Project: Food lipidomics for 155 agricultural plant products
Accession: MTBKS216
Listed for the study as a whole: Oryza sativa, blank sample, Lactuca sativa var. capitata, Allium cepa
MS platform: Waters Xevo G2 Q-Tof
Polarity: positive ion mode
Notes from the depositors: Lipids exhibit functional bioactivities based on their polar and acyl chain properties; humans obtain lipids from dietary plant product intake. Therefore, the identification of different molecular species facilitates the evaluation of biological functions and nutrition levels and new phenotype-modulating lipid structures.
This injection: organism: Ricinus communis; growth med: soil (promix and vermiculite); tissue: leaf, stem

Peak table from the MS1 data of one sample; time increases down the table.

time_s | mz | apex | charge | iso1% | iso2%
426 | 789.444 | 1.1e3 | 1 | 34 | -
426 | 854.700 | 9.3e2 | - | - | -
426 | 724.723 | 8.2e2 | - | - | -
426 | 807.538 | 6.7e2 | - | - | -
426 | 913.749 | 5.5e2 | - | - | -
426 | 353.275 | 5.3e2 | - | - | -
426 | 760.593 | 5.3e2 | - | - | -
426 | 1449.948 | 4.5e2 | - | - | -
426 | 395.364 | 4.3e2 | - | - | -
426 | 543.485 | 3.9e2 | - | - | -
427 | 789.460 | 1.9e3 | 1 | 35 | -
427 | 658.613 | 1.3e3 | - | - | -
427 | 188.960 | 9.0e2 | - | - | -
427 | 807.704 | 6.7e2 | - | - | -
427 | 190.948 | 6.1e2 | - | - | -
427 | 427.378 | 5.9e2 | - | - | -
427 | 167.036 | 5.7e2 | - | - | -
427 | 1450.999 | 4.2e2 | - | - | -
427 | 808.530 | 4.2e2 | - | - | -
427 | 901.517 | 4.0e2 | - | - | -
427 | 183.150 | 3.5e2 | - | - | -
427 | 826.705 | 3.0e2 | - | - | -
427 | 780.624 | 1.2e3 | - | - | -
427 | 770.646 | 1.0e3 | - | - | -
427 | 888.770 | 6.4e2 | - | - | -
427 | 731.627 | 6.0e2 | - | - | -
427 | 682.561 | 4.4e2 | - | - | -
427 | 712.495 | 3.7e2 | - | - | -
427 | 697.472 | 3.4e2 | - | - | -
428 | 700.601 | 1.1e3 | - | - | -
428 | 912.763 | 7.7e2 | - | - | -
428 | 809.694 | 2.9e2 | - | - | -
428 | 796.700 | 2.8e2 | - | - | -
428 | 714.510 | 9.2e2 | - | - | -
428 | 1467.054 | 9.1e2 | - | - | -
428 | 191.110 | 4.7e2 | - | - | -
429 | 992.783 | 8.5e2 | - | - | -
429 | 691.501 | 5.8e2 | - | - | -
429 | 917.744 | 5.7e2 | - | - | -
429 | 1036.866 | 5.0e2 | - | - | -
